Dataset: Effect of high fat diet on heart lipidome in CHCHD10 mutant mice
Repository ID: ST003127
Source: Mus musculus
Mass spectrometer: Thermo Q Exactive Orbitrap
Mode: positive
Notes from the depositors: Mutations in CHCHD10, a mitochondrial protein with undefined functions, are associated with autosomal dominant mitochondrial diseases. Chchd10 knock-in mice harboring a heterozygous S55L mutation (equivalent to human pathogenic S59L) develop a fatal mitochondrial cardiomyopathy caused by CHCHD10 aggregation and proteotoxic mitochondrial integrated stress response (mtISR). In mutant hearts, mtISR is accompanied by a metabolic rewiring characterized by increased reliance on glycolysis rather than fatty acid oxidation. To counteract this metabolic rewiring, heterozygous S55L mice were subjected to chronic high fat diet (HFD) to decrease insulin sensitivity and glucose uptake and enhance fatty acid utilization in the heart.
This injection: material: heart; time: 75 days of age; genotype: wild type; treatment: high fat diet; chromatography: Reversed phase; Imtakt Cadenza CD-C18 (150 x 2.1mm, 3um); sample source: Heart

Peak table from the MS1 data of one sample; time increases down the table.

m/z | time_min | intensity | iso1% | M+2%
977.8470 | 25.32 | 6.3e5 | - | -
1050.9809 | 25.32 | 6.0e5 | 78 | -
972.8938 | 25.34 | 5.5e6 | 72 | -
971.8381 | 25.34 | 2.2e6 | 66 | -
1041.8802 | 25.34 | 3.3e5 | - | -
920.8626 | 25.36 | 5.4e6 | 63 | 28
945.8227 | 25.36 | 2.3e6 | 69 | -
923.8396 | 25.36 | 7.4e5 | 79 | -
1024.9665 | 25.36 | 5.6e5 | 74 | -
1015.8655 | 25.36 | 5.0e5 | 59 | -
1063.9410 | 25.36 | 3.4e5 | - | -
880.7457 | 25.36 | 3.4e5 | - | -
1158.0451 | 25.36 | 3.3e5 | - | -
675.6776 | 25.38 | 2.5e6 | 47 | 10
894.8471 | 25.38 | 1.7e6 | 56 | 34
764.5745 | 25.38 | 1.3e6 | 61 | -
680.6329 | 25.38 | 1.2e6 | 47 | -
668.6337 | 25.38 | 7.8e5 | 45 | -
1026.9927 | 25.38 | 7.3e5 | 83 | -
858.8272 | 25.38 | 6.8e5 | 59 | -
806.7960 | 25.38 | 6.6e5 | 49 | -
1044.9291 | 25.38 | 6.5e5 | 69 | -
750.5594 | 25.38 | 4.6e5 | - | -
1056.9873 | 25.38 | 3.8e5 | 87 | -
832.8110 | 25.40 | 8.0e5 | 61 | 20
645.6179 | 25.40 | 6.4e5 | - | -
643.6023 | 25.42 | 5.5e5 | 48 | -
1017.8789 | 25.42 | 3.3e5 | - | -
1012.9230 | 25.44 | 3.3e6 | 75 | -
921.8237 | 25.44 | 1.8e6 | 51 | -
873.8262 | 25.44 | 6.0e5 | 62 | -
974.9489 | 25.44 | 5.8e5 | 54 | -
1023.8686 | 25.44 | 5.1e5 | 85 | -
1024.9235 | 25.44 | 4.6e5 | 70 | -
1000.9658 | 25.44 | 4.6e5 | 57 | -
738.0590 | 25.44 | 3.7e5 | - | -
591.5710 | 25.46 | 4.6e6 | 37 | -
1018.9169 | 25.46 | 3.7e6 | 74 | -
869.7927 | 25.46 | 3.4e6 | 67 | 19
895.8088 | 25.46 | 2.7e6 | 57 | -
563.5396 | 25.46 | 1.3e6 | - | -
619.6022 | 25.46 | 1.2e6 | 51 | -
847.8117 | 25.46 | 1.2e6 | 64 | 22
617.5865 | 25.46 | 9.9e5 | 43 | -
948.9323 | 25.46 | 8.2e5 | 64 | 30
899.8424 | 25.46 | 5.6e5 | 78 | -
980.9046 | 25.46 | 3.3e5 | 69 | -
992.9006 | 25.48 | 6.3e6 | 72 | -
565.5553 | 25.48 | 3.7e6 | 43 | 8
965.8485 | 25.48 | 2.8e6 | - | -
991.8652 | 25.48 | 1.6e6 | - | -
593.5864 | 25.48 | 1.1e6 | 48 | -
1044.9890 | 25.48 | 9.4e5 | 67 | 26
537.5225 | 25.48 | 6.2e5 | 37 | -
1030.9717 | 25.48 | 5.7e5 | 67 | -
1071.0002 | 25.48 | 5.4e5 | 80 | -
981.8246 | 25.48 | 4.6e5 | 66 | 37
885.7680 | 25.48 | 3.4e5 | 87 | -
954.8881 | 25.48 | 3.3e5 | 68 | -
838.8222 | 25.50 | 5.0e6 | 59 | 18
843.7771 | 25.50 | 1.4e6 | 53 | 19
997.8541 | 25.50 | 8.5e5 | 75 | -
1018.9719 | 25.50 | 7.1e5 | 80 | -
821.7923 | 25.50 | 4.8e5 | 63 | -
939.8321 | 25.52 | 2.2e6 | 40 | -
884.8435 | 25.52 | 3.7e5 | 71 | -
1020.9296 | 25.56 | 2.8e6 | 74 | -
913.8151 | 25.56 | 6.4e5 | 75 | 39
1025.8838 | 25.56 | 4.5e5 | - | -
846.8271 | 25.56 | 4.5e5 | 41 | -
994.9145 | 25.58 | 6.4e6 | 71 | -
943.8874 | 25.58 | 5.1e6 | - | -
973.8541 | 25.58 | 1.4e6 | 63 | -
661.9525 | 25.58 | 4.4e5 | - | -
1046.9466 | 25.58 | 4.1e5 | - | -
1064.9505 | 25.58 | 4.1e5 | 75 | -
820.8112 | 25.58 | 3.7e5 | - | -
952.8746 | 25.58 | 3.4e5 | - | -
1038.9380 | 25.60 | 1.4e6 | 75 | -
1000.9257 | 25.60 | 1.2e6 | 78 | -
999.8692 | 25.60 | 1.0e6 | 67 | -
948.8433 | 25.60 | 7.4e5 | - | -
923.8828 | 25.60 | 5.9e5 | 70 | -
1052.9967 | 25.60 | 3.5e5 | 65 | -
974.9105 | 25.62 | 3.2e6 | 68 | 28
515.4256 | 25.62 | 3.9e5 | - | -
529.4405 | 25.64 | 3.4e5 | - | -
948.8939 | 25.66 | 2.3e6 | 63 | 27
886.8595 | 25.68 | 3.3e5 | 55 | -
970.9144 | 25.70 | 5.9e6 | 65 | -
860.8427 | 25.70 | 7.1e5 | 55 | 16
645.6180 | 25.72 | 1.3e6 | 49 | -
975.8689 | 25.72 | 1.1e6 | 60 | 24
1040.9496 | 25.72 | 6.1e5 | 68 | -
1028.9968 | 25.72 | 4.8e5 | 70 | -
673.6491 | 25.72 | 4.0e5 | 55 | -
973.9322 | 25.72 | 3.4e5 | - | -
619.6024 | 25.74 | 2.9e6 | 46 | -
1014.9401 | 25.74 | 2.9e6 | 72 | 30
923.8398 | 25.74 | 2.5e6 | 62 | 22
949.8550 | 25.74 | 1.9e6 | 66 | 23
834.8273 | 25.74 | 8.7e5 | 60 | 17
647.6337 | 25.74 | 7.6e5 | 46 | 10
1002.9811 | 25.74 | 5.4e5 | 74 | 27
671.6338 | 25.74 | 5.0e5 | 56 | -
901.8583 | 25.74 | 4.6e5 | 88 | 21
927.8738 | 25.74 | 3.8e5 | 76 | 33
1019.8975 | 25.74 | 3.8e5 | - | -
1047.9495 | 25.74 | 3.4e5 | - | -
875.8432 | 25.76 | 5.9e5 | 60 | -
976.9630 | 25.76 | 5.1e5 | 76 | 26
988.9255 | 25.78 | 6.7e6 | 72 | 29
897.8241 | 25.78 | 2.5e6 | 63 | 19
993.8810 | 25.78 | 8.1e5 | - | -
593.5869 | 25.80 | 2.2e6 | 46 | 10
565.5548 | 25.80 | 5.9e5 | 42 | -
621.6169 | 25.80 | 4.7e5 | 51 | -
962.9100 | 25.83 | 5.4e6 | 68 | 28
866.8540 | 25.83 | 4.0e6 | 56 | 19
1022.9467 | 25.83 | 1.7e6 | 73 | -
871.8088 | 25.83 | 1.1e6 | 66 | 19
967.8643 | 25.83 | 6.4e5 | - | -
1048.9621 | 25.83 | 3.9e5 | 69 | -
937.8983 | 25.85 | 1.2e6 | 55 | 23
912.8764 | 25.85 | 3.3e5 | 59 | -
996.9315 | 25.87 | 3.2e6 | 70 | -
1001.8861 | 25.87 | 6.4e5 | 62 | -
1027.9013 | 25.91 | 3.4e5 | 67 | 24
848.8428 | 25.91 | 3.3e5 | 54 | -
1002.9430 | 25.93 | 7.5e5 | 75 | 35
632.5287 | 25.93 | 5.9e5 | - | -
951.9142 | 25.93 | 3.6e5 | 49 | -
976.9271 | 25.97 | 8.7e5 | 59 | 25
998.9432 | 26.01 | 1.1e6 | 68 | -
972.9319 | 26.03 | 4.1e6 | 72 | 27
673.6497 | 26.03 | 1.0e6 | 50 | 23
977.8867 | 26.03 | 9.6e5 | 65 | 26
1031.0124 | 26.05 | 4.0e5 | 82 | 32
929.8903 | 26.05 | 3.7e5 | 63 | -
951.8714 | 26.07 | 1.8e6 | 61 | 24
862.8591 | 26.07 | 4.8e5 | 67 | 22
1042.9693 | 26.07 | 4.6e5 | 82 | -
920.9009 | 26.09 | 6.4e6 | 64 | 22
925.8556 | 26.09 | 1.8e6 | 64 | 20
647.6341 | 26.09 | 1.7e6 | 50 | 13
1016.9552 | 26.09 | 1.3e6 | 77 | 30
1004.9966 | 26.09 | 4.4e5 | 67 | 27
903.8743 | 26.09 | 3.7e5 | 56 | 27
990.9411 | 26.15 | 1.3e6 | 69 | 28
621.6187 | 26.15 | 7.9e5 | 48 | 13
894.8860 | 26.17 | 1.9e6 | 62 | 19
1024.9640 | 26.17 | 8.9e5 | 74 | 26
899.8406 | 26.17 | 7.1e5 | 58 | 17
1000.9641 | 26.36 | 5.5e5 | 77 | 31
890.8916 | 26.38 | 3.4e5 | 63 | 17
974.9493 | 26.41 | 1.6e6 | 68 | 25
979.9042 | 26.41 | 4.6e5 | 73 | 25
675.6661 | 26.43 | 3.8e5 | 48 | 14
948.9334 | 26.47 | 1.9e6 | 68 | 24
953.8883 | 26.47 | 6.5e5 | 63 | 22
922.9178 | 26.53 | 5.4e5 | 63 | 25
1125.0540 | 26.78 | 5.5e5 | 88 | 37
976.9650 | 26.87 | 3.4e5 | 67 | 23
1139.0694 | 26.95 | 3.3e5 | 85 | 38
1153.0853 | 27.18 | 5.5e5 | 86 | 37
1127.0696 | 27.18 | 4.6e5 | 77 | 30
365.1059 | 27.37 | 4.0e5 | 14 | -
553.3906 | 27.39 | 6.0e5 | 31 | -
786.6007 | 27.41 | 5.4e6 | 46 | -
806.5687 | 27.41 | 5.4e6 | 57 | -
788.6160 | 27.41 | 5.4e6 | 46 | 14
834.6005 | 27.41 | 5.0e6 | 41 | -
902.8161 | 27.41 | 4.5e6 | 73 | -
792.5537 | 27.41 | 4.4e6 | 51 | -
876.8008 | 27.41 | 4.4e6 | 62 | -
768.5538 | 27.41 | 3.6e6 | 50 | -
900.8012 | 27.41 | 3.5e6 | 71 | -
760.5851 | 27.41 | 3.4e6 | 50 | 23
874.7856 | 27.41 | 3.3e6 | 59 | -
599.5037 | 27.41 | 3.1e6 | 41 | -
836.6150 | 27.41 | 3.0e6 | 54 | 28
782.5688 | 27.41 | 2.2e6 | 50 | -
776.5584 | 27.41 | 2.2e6 | 41 | 27
907.7718 | 27.41 | 1.7e6 | 34 | -
832.5830 | 27.41 | 1.6e6 | 65 | -
812.6555 | 27.41 | 1.6e6 | 58 | -
898.7855 | 27.41 | 1.5e6 | 77 | -
850.7849 | 27.41 | 1.5e6 | 54 | -
787.6680 | 27.41 | 1.5e6 | 46 | -
758.5700 | 27.41 | 1.4e6 | 50 | -
881.7569 | 27.41 | 1.4e6 | 52 | -
848.7698 | 27.41 | 1.4e6 | 45 | -
879.7421 | 27.41 | 1.3e6 | 35 | -
784.5845 | 27.41 | 1.3e6 | 42 | -
924.8008 | 27.41 | 1.2e6 | 51 | -
872.7700 | 27.41 | 1.2e6 | 41 | -
905.7577 | 27.41 | 1.2e6 | 80 | -
928.8309 | 27.41 | 1.2e6 | 75 | -
923.7461 | 27.41 | 1.2e6 | 73 | -
814.6306 | 27.41 | 1.1e6 | - | -
926.8161 | 27.41 | 1.1e6 | 80 | -
830.5683 | 27.41 | 9.8e5 | 31 | -
895.7158 | 27.41 | 9.7e5 | 57 | -
748.5270 | 27.41 | 9.5e5 | - | -
930.8472 | 27.41 | 9.1e5 | 65 | -
909.7859 | 27.41 | 8.5e5 | 50 | -
795.6298 | 27.41 | 8.4e5 | 66 | -
950.8161 | 27.41 | 8.1e5 | 53 | -
815.6991 | 27.41 | 8.0e5 | - | -
759.6371 | 27.41 | 7.5e5 | - | -
790.5365 | 27.41 | 7.4e5 | - | -
813.6868 | 27.41 | 6.7e5 | - | -
601.5198 | 27.41 | 6.5e5 | - | -
752.5594 | 27.41 | 6.4e5 | - | -
922.7866 | 27.41 | 6.3e5 | - | -
393.2977 | 27.41 | 6.3e5 | 24 | -
952.8309 | 27.41 | 6.2e5 | 73 | -
818.6137 | 27.41 | 6.1e5 | - | -
817.6114 | 27.41 | 6.1e5 | - | -
993.9526 | 27.41 | 5.9e5 | 58 | 18
801.6851 | 27.41 | 5.7e5 | - | -
919.7143 | 27.41 | 5.3e5 | - | -
627.5351 | 27.41 | 5.2e5 | - | -
855.7397 | 27.41 | 5.0e5 | 50 | -
903.7474 | 27.41 | 4.9e5 | 71 | -
822.7550 | 27.41 | 4.8e5 | - | -
780.5905 | 27.41 | 4.7e5 | - | -
764.5221 | 27.41 | 4.7e5 | - | -
896.7700 | 27.41 | 4.4e5 | - | -
931.7714 | 27.41 | 4.3e5 | - | -
949.8046 | 27.41 | 4.3e5 | - | -
766.5359 | 27.41 | 4.3e5 | - | -
829.7969 | 27.41 | 4.1e5 | 73 | -
853.7242 | 27.41 | 4.1e5 | 21 | -
945.7318 | 27.41 | 3.8e5 | 47 | -
974.8150 | 27.41 | 3.8e5 | - | -
734.5693 | 27.41 | 3.6e5 | - | -
929.7566 | 27.41 | 3.6e5 | - | -
447.9042 | 27.41 | 3.6e5 | - | -
948.8031 | 27.41 | 3.5e5 | - | -
856.5828 | 27.41 | 3.5e5 | - | -
858.5955 | 27.41 | 3.4e5 | - | -
603.5344 | 27.41 | 3.4e5 | - | -
497.4802 | 27.43 | 9.1e5 | 70 | -
430.9142 | 27.43 | 8.8e5 | - | -
331.9890 | 27.43 | 7.7e5 | 72 | -
498.9016 | 27.43 | 6.9e5 | - | -
362.9264 | 27.43 | 6.5e5 | - | -
566.8895 | 27.43 | 6.4e5 | - | -
395.4111 | 27.43 | 6.2e5 | 26 | -
702.8644 | 27.43 | 5.8e5 | - | -
634.8767 | 27.43 | 4.5e5 | - | -
770.8524 | 27.43 | 4.1e5 | - | -
608.8773 | 27.47 | 3.5e5 | - | -
409.2714 | 27.51 | 3.5e5 | 26 | -
1118.8919 | 27.51 | 3.5e5 | - | -
931.9092 | 27.53 | 1.3e6 | 8 | -
1164.6354 | 27.53 | 9.3e5 | 100 | -
895.7142 | 27.53 | 7.5e5 | 51 | -
921.7299 | 27.53 | 6.9e5 | 75 | -
1118.7481 | 27.53 | 5.9e5 | 55 | 36
1116.7498 | 27.53 | 4.6e5 | - | -
881.7564 | 27.53 | 4.1e5 | 66 | -
1164.1347 | 27.53 | 3.9e5 | - | -
935.3086 | 27.53 | 3.9e5 | 34 | -
1119.1780 | 27.53 | 3.4e5 | - | -
734.5687 | 27.55 | 5.3e6 | 46 | 12
776.5579 | 27.55 | 4.5e6 | 46 | 26
832.5825 | 27.55 | 3.9e6 | 56 | -
876.7998 | 27.55 | 3.4e6 | 57 | -
902.8152 | 27.55 | 3.2e6 | 63 | -
900.8000 | 27.55 | 3.1e6 | 62 | -
874.7845 | 27.55 | 2.9e6 | 64 | -
814.6303 | 27.55 | 2.8e6 | 52 | 23
787.6640 | 27.55 | 2.6e6 | 40 | 12
759.6363 | 27.55 | 2.6e6 | 43 | 13
731.6056 | 27.55 | 2.3e6 | 44 | 14
813.6869 | 27.55 | 1.6e6 | 41 | -
748.5269 | 27.55 | 1.6e6 | 42 | -
752.5581 | 27.55 | 1.6e6 | 38 | -
792.5885 | 27.55 | 1.6e6 | 60 | -
744.5529 | 27.55 | 1.6e6 | 45 | -
599.5030 | 27.55 | 1.5e6 | 50 | -
790.5362 | 27.55 | 1.5e6 | 51 | -
766.5363 | 27.55 | 1.5e6 | 46 | -
764.5217 | 27.55 | 1.5e6 | 44 | -
790.5735 | 27.55 | 1.4e6 | 53 | -
898.7846 | 27.55 | 1.4e6 | 54 | -
850.7842 | 27.55 | 1.3e6 | 39 | 19
766.5735 | 27.55 | 1.3e6 | 58 | -
856.5814 | 27.55 | 1.3e6 | 41 | -
794.6040 | 27.55 | 1.2e6 | - | -
812.6545 | 27.55 | 1.2e6 | 22 | -
1164.3843 | 27.55 | 1.1e6 | 84 | -
703.5743 | 27.55 | 1.1e6 | 32 | 16
931.7089 | 27.55 | 1.1e6 | 37 | -
848.7691 | 27.55 | 1.0e6 | 62 | -
872.7687 | 27.55 | 1.0e6 | 67 | -
776.7593 | 27.55 | 1.0e6 | 108 | -
815.6966 | 27.55 | 9.5e5 | 67 | -
926.8149 | 27.55 | 8.0e5 | 55 | -
897.7291 | 27.55 | 7.7e5 | 51 | -
776.5921 | 27.55 | 7.6e5 | 174 | -
750.5413 | 27.55 | 7.6e5 | - | -
774.5404 | 27.55 | 7.5e5 | 58 | -
780.5887 | 27.55 | 7.1e5 | - | -
904.5908 | 27.55 | 6.7e5 | 42 | -
1116.6052 | 27.55 | 6.6e5 | 32 | 45
804.5517 | 27.55 | 6.5e5 | 57 | -
858.5926 | 27.55 | 6.4e5 | 30 | -
801.6828 | 27.55 | 6.4e5 | 57 | -
753.6134 | 27.55 | 6.2e5 | - | -
928.8301 | 27.55 | 6.2e5 | 66 | -
828.5491 | 27.55 | 6.2e5 | 58 | -
798.5379 | 27.55 | 6.1e5 | 55 | -
780.5513 | 27.55 | 6.0e5 | 44 | -
627.5351 | 27.55 | 6.0e5 | 65 | -
796.6256 | 27.55 | 5.9e5 | 50 | -
931.5072 | 27.55 | 5.8e5 | - | -
924.7997 | 27.55 | 5.7e5 | 71 | -
746.5664 | 27.55 | 5.5e5 | - | -
840.5757 | 27.55 | 5.5e5 | 37 | -
866.5886 | 27.55 | 5.2e5 | - | -
818.6073 | 27.55 | 5.2e5 | 55 | -
601.5185 | 27.55 | 5.1e5 | - | -
663.4533 | 27.55 | 5.1e5 | 43 | -
896.7691 | 27.55 | 5.1e5 | - | -
846.7528 | 27.55 | 5.0e5 | 54 | -
829.7969 | 27.55 | 4.9e5 | - | -
1119.0330 | 27.55 | 4.9e5 | - | -
724.5277 | 27.55 | 4.9e5 | - | -
795.6321 | 27.55 | 4.6e5 | - | -
922.7846 | 27.55 | 4.6e5 | 45 | -
872.5570 | 27.55 | 4.6e5 | 67 | -
935.1079 | 27.55 | 4.6e5 | - | -
1121.1753 | 27.55 | 4.5e5 | 17 | 40
774.5993 | 27.55 | 4.5e5 | - | -
930.8461 | 27.55 | 4.5e5 | 48 | -
779.0891 | 27.55 | 4.5e5 | 90 | -
744.5889 | 27.55 | 4.1e5 | - | -
603.5350 | 27.55 | 4.1e5 | - | -
879.7411 | 27.55 | 4.0e5 | - | -
842.5893 | 27.55 | 4.0e5 | - | -
773.6529 | 27.55 | 4.0e5 | - | -
785.6508 | 27.55 | 4.0e5 | - | -
848.5531 | 27.55 | 3.8e5 | 58 | -
820.6196 | 27.55 | 3.8e5 | 41 | -
814.5322 | 27.55 | 3.7e5 | 54 | -
577.5185 | 27.55 | 3.7e5 | - | -
1187.7505 | 27.55 | 3.7e5 | - | -
952.8300 | 27.55 | 3.5e5 | 76 | -
811.6661 | 27.55 | 3.5e5 | - | -
935.5088 | 27.55 | 3.5e5 | - | -
740.5218 | 27.55 | 3.4e5 | - | -
757.6208 | 27.55 | 3.4e5 | - | -
844.5229 | 27.55 | 3.4e5 | - | -
638.5713 | 27.55 | 3.4e5 | 60 | -
636.5558 | 27.55 | 3.4e5 | 46 | -
804.5892 | 27.55 | 3.4e5 | - | -
934.7046 | 27.55 | 3.3e5 | 54 | -
732.5540 | 27.55 | 3.3e5 | - | -
1119.4626 | 27.55 | 3.3e5 | - | -
934.9083 | 27.55 | 3.3e5 | 45 | -
830.5683 | 27.57 | 2.0e6 | 52 | -
932.1096 | 27.57 | 1.6e6 | - | -
932.3100 | 27.57 | 1.2e6 | - | -
932.5109 | 27.57 | 6.6e5 | - | -
1114.3202 | 27.57 | 3.7e5 | - | -
1168.3814 | 27.57 | 3.6e5 | 130 | -
756.5522 | 27.57 | 3.6e5 | 60 | -
524.3709 | 27.60 | 3.9e5 | 35 | -
1116.8925 | 27.60 | 3.4e5 | - | -
1168.6341 | 27.62 | 3.4e5 | - | -
